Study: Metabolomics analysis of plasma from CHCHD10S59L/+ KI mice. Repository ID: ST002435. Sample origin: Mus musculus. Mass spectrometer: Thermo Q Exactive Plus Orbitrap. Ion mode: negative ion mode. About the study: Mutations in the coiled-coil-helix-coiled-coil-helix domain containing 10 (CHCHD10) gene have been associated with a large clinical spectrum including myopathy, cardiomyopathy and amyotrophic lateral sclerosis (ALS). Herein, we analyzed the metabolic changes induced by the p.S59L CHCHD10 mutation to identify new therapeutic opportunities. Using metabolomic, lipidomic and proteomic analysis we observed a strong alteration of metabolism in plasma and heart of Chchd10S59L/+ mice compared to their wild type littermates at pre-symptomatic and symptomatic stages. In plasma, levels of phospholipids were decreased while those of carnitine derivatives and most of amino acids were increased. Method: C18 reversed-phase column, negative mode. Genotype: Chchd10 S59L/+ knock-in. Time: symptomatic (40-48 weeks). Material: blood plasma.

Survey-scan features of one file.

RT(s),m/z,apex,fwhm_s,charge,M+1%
604,245.140,1.7e5,5,-,-
605,118.926,3.5e5,3,-,-
605,275.151,5.0e5,5,1,20
605,169.086,1.8e5,4,-,-
605,227.090,6.7e5,4,1,12
606,335.024,2.2e5,7,-,-
606,325.177,1.9e5,4,-,-
606,285.135,7.4e5,4,1,16
607,441.171,6.4e5,4,1,32
607,245.103,4.9e5,4,-,-
607,200.092,1.8e5,8,-,-
607,345.196,6.9e5,3,1,20
607,309.219,1.9e5,3,1,22
608,118.926,3.3e5,1,-,-
608,270.172,3.6e5,4,1,21
608,257.140,5.2e5,4,1,15
608,259.119,3.3e5,5,1,17
608,462.229,2.9e5,9,-,-
609,117.918,5.7e5,6,-,-
609,118.926,3.4e5,4,-,-
609,623.419,3.6e5,3,1,42
609,585.210,2.1e5,3,-,-
609,400.217,2.0e5,4,-,-
609,282.172,1.8e5,3,-,-
610,146.938,2.6e5,28,-,-
611,428.227,2.3e5,3,-,-
611,185.081,1.7e5,7,-,-
611,221.058,2.5e5,4,-,-
611,332.151,3.6e5,4,1,22
611,311.151,1.9e5,5,-,-
612,397.235,1.9e5,4,-,-
612,241.108,4.9e5,8,1,13
612,466.222,2.8e5,3,1,23
612,321.182,1.7e5,3,-,-
612,325.214,4.1e5,6,-,-
613,117.918,6.0e5,1,-,-
613,316.213,2.2e5,8,-,-
613,310.932,6.6e5,37,-,-
613,245.140,6.3e5,4,1,15
613,192.928,2.7e5,34,-,-
613,291.122,5.8e5,4,1,17
613,589.434,2.4e5,3,1,33
613,211.097,1.8e5,5,-,-
614,239.090,3.2e5,3,-,-
614,444.218,5.4e5,4,1,24
614,118.926,3.7e5,2,-,-
614,259.155,2.6e5,3,1,15
614,414.097,2.3e5,3,1,26
615,285.135,6.4e5,4,1,13
615,288.161,5.1e5,3,1,23
616,269.046,3.4e5,4,-,-
616,100.932,2.8e5,3,-,-
617,313.178,3.4e5,11,1,20
617,295.117,2.9e5,4,-,-
617,309.219,9.9e5,4,1,20
617,183.102,6.2e5,4,1,12
617,356.103,4.5e5,3,1,19
617,475.280,3.5e5,2,1,24
617,310.098,2.8e5,3,-,-
617,371.068,2.0e5,3,-,-
617,346.036,1.6e5,3,-,-
617,326.071,6.0e5,3,1,16
617,284.104,5.2e5,3,1,16
617,139.112,5.1e5,3,1,12
617,248.127,4.8e5,3,1,17
617,423.212,4.7e5,4,-,-
617,430.108,4.5e5,3,1,20
617,424.091,2.9e5,3,-,-
617,257.159,2.0e5,39,-,-
617,536.371,1.7e5,2,-,-
617,366.063,1.7e5,3,-,-
617,421.041,1.6e5,4,-,-
618,285.066,6.8e5,4,1,16
618,353.054,3.5e5,4,1,19
618,450.248,3.5e5,2,1,30
618,472.230,3.3e5,2,1,31
618,425.217,2.2e5,3,-,-
618,427.058,1.8e5,4,-,-
618,114.933,6.3e5,11,-,-
618,359.071,5.1e5,4,1,19
618,313.120,2.5e5,4,-,-
618,323.021,1.9e5,3,-,-
618,281.054,1.9e5,3,-,-
618,372.214,3.5e5,3,-,-
619,413.266,4.4e5,5,1,25
619,128.034,2.1e5,18,-,-
619,329.161,1.9e5,10,-,-
619,299.112,1.8e5,6,-,-
619,321.183,1.6e5,3,-,-
620,419.186,2.3e5,4,-,-
620,241.106,3.0e5,3,-,-
620,439.244,2.5e5,3,-,-
621,253.145,3.4e5,4,1,17
621,291.122,5.6e5,5,1,17
622,257.140,4.6e5,4,-,-
622,132.922,6.8e5,21,-,-
622,271.156,2.7e5,7,1,23
622,460.319,1.7e5,3,1,35
622,351.071,4.1e5,5,-,-
622,425.267,3.0e5,4,1,23
622,324.144,2.9e5,5,-,-
622,389.182,2.3e5,9,-,-
622,285.162,1.9e5,2,-,-
622,166.050,1.7e5,4,-,-
622,355.083,5.6e5,3,-,-
622,440.277,3.9e5,3,1,32
622,182.118,3.2e5,2,-,-
622,557.200,3.1e5,3,-,-
622,166.087,3.1e5,3,-,-
622,325.156,2.3e5,3,-,-
622,627.172,2.1e5,2,1,33
622,310.103,1.6e5,3,-,-
623,609.214,8.5e5,2,1,38
623,531.198,6.6e5,3,1,26
623,373.056,4.9e5,4,1,14
623,334.012,4.1e5,6,1,20
623,603.197,4.0e5,3,1,20
623,325.050,3.0e5,3,-,-
623,283.083,2.7e5,4,-,-
623,371.055,2.3e5,3,-,-
623,447.046,2.2e5,3,-,-
623,198.931,2.2e5,11,-,-
623,226.122,8.6e5,3,-,-
623,114.933,6.4e5,9,-,-
623,309.086,3.8e5,3,1,14
623,419.059,2.8e5,3,-,-
623,385.224,2.0e5,8,-,-
623,153.029,2.0e5,2,-,-
623,565.063,1.9e5,5,-,-
623,491.058,8.6e5,5,1,21
623,671.185,4.6e5,3,1,23
623,118.926,4.2e5,1,-,-
623,367.224,4.0e5,4,1,34
623,237.080,1.9e5,13,-,-
623,441.043,1.8e5,5,-,-
623,239.903,1.7e5,8,-,-
623,357.240,9.3e5,3,1,19
623,207.012,5.7e5,13,-,-
623,497.075,4.9e5,4,1,20
623,157.086,3.6e5,4,-,-
623,553.183,1.8e5,3,-,-
623,443.187,1.7e5,2,-,-
624,496.100,4.8e5,3,1,28
624,370.224,3.1e5,4,-,-
624,401.266,2.9e5,4,-,-
624,433.030,2.5e5,5,-,-
624,519.239,2.1e5,2,1,33
624,377.074,1.9e5,5,-,-
624,433.293,4.4e5,3,1,22
624,405.207,2.8e5,4,-,-
625,242.140,4.8e5,18,-,-
625,259.055,2.6e5,3,-,-
625,244.119,2.2e5,3,-,-
625,273.135,8.2e5,3,-,-
626,242.176,3.8e5,4,1,16
626,141.091,2.5e5,4,-,-
626,428.206,1.7e5,3,1,30
626,363.019,3.9e5,7,-,-
626,254.140,1.7e5,5,-,-
627,414.097,7.2e5,3,1,22
627,245.140,9.3e5,3,1,13
627,255.122,6.3e5,3,1,12
627,259.119,4.3e5,3,1,15
627,365.197,2.5e5,9,-,-
627,158.118,1.7e5,3,-,-
628,268.117,3.6e5,3,-,-
628,323.109,2.5e5,4,1,21
628,118.926,3.4e5,4,-,-
628,357.193,1.7e5,4,-,-
628,173.118,2.1e5,3,-,-
629,385.235,3.6e5,4,1,23
629,609.317,3.1e5,3,1,27
629,485.197,2.1e5,5,-,-
629,263.129,1.6e5,3,-,-
629,239.048,3.7e5,3,1,12
629,299.150,4.5e5,4,1,20
629,211.097,2.6e5,4,-,-
629,389.222,2.3e5,4,1,20
630,118.926,3.4e5,2,-,-
630,475.205,2.8e5,4,-,-
630,253.099,2.0e5,3,-,-
630,407.217,1.1e6,3,1,25
631,335.172,2.1e5,3,-,-
631,197.118,4.8e5,4,1,11
631,289.166,2.6e5,3,1,24
631,239.078,2.2e5,19,-,-
632,301.039,1.8e5,4,-,-
632,239.129,1.8e5,5,-,-
632,261.171,7.9e5,3,1,16
632,411.251,3.9e5,8,1,25
632,548.371,2.4e5,6,1,28
632,325.166,1.8e5,6,-,-
633,211.134,1.7e5,4,-,-
633,266.989,2.1e5,5,-,-
633,296.148,1.0e6,4,1,16
633,411.158,4.0e5,2,1,32
633,364.136,3.4e5,3,-,-
633,372.240,2.4e5,8,-,-
633,179.107,1.8e5,3,-,-
633,360.240,1.7e5,4,-,-
